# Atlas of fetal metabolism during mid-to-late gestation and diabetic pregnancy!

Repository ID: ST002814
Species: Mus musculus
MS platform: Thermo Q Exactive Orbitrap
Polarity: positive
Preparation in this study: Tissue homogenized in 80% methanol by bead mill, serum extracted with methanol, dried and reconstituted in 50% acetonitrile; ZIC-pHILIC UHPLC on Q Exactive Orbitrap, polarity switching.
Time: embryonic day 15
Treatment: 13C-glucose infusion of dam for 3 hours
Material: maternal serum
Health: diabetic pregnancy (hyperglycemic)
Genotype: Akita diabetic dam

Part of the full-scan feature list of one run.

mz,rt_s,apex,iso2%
281.139,247,6.5e4,-
340.092,247,4.8e4,-
178.085,247,3.8e4,-
255.134,247,3.5e4,-
158.138,247,3.2e4,-
376.040,247,2.6e4,-
200.091,247,2.4e4,-
183.068,247,1.8e4,-
166.107,250,1.6e5,-
166.061,250,1.4e5,-
254.139,250,1.3e5,-
212.126,250,9.3e4,-
262.164,250,9.3e4,-
175.071,250,6.2e4,-
208.098,250,4.9e4,-
101.060,250,4.8e4,-
330.058,250,3.8e4,-
382.199,250,2.9e4,-
137.098,250,2.7e4,-
183.041,250,2.3e4,-
196.080,250,1.5e4,-
132.117,253,2.3e5,-
119.070,253,1.9e5,-
212.013,253,9.4e4,-
164.037,253,5.2e4,-
341.095,253,5.1e4,-
137.063,253,4.8e4,-
237.113,253,4.5e4,-
194.047,253,3.5e4,-
253.143,253,3.3e4,-
137.038,253,3.2e4,-
210.113,253,3.1e4,-
137.027,253,3.1e4,-
137.003,253,2.7e4,-
137.087,253,2.3e4,-
268.174,256,2.0e5,-
240.108,256,1.2e5,-
212.061,256,1.1e5,-
144.055,256,8.8e4,-
144.095,256,6.6e4,-
297.179,256,6.0e4,-
144.107,256,5.6e4,-
412.233,256,4.7e4,-
368.207,256,4.5e4,-
372.147,256,4.5e4,-
88.067,256,4.0e4,-
138.042,256,3.4e4,-
144.125,256,3.1e4,-
212.137,256,3.0e4,-
312.146,256,2.8e4,-
129.102,256,2.8e4,-
195.087,256,2.4e4,-
293.169,256,2.3e4,-
337.174,256,2.3e4,-
212.111,256,2.1e4,-
332.184,256,2.0e4,-
171.088,256,1.6e4,-
171.099,256,1.5e4,-
132.141,259,3.7e5,-
132.096,259,3.3e5,-
132.106,259,2.1e5,-
134.106,259,1.9e5,-
197.113,259,1.3e5,-
132.122,259,1.2e5,-
413.372,259,1.0e5,-
118.050,259,1.0e5,-
148.096,259,7.0e4,-
205.119,259,6.0e4,-
232.128,259,5.4e4,-
176.065,259,4.5e4,-
136.075,259,3.9e4,-
269.073,259,3.7e4,-
411.356,259,3.5e4,-
299.126,259,3.2e4,-
148.060,259,2.9e4,-
350.143,259,2.2e4,-
86.075,259,2.0e4,-
111.055,259,2.0e4,-
325.142,259,1.9e4,-
444.268,259,1.7e4,-
203.081,259,1.4e4,-
132.097,263,3.0e5,-
132.081,263,1.3e5,-
221.091,263,1.2e5,-
144.119,263,1.1e5,-
144.082,263,1.1e5,-
132.095,263,1.0e5,-
192.065,263,9.4e4,-
144.096,263,6.7e4,-
618.389,263,6.3e4,-
217.067,263,4.1e4,-
345.129,263,3.7e4,-
204.141,263,3.6e4,-
271.139,263,3.2e4,-
144.078,263,2.6e4,-
106.086,263,2.5e4,-
204.152,266,2.7e5,-
204.114,266,2.1e5,-
342.310,266,1.9e5,-
204.131,266,1.4e5,-
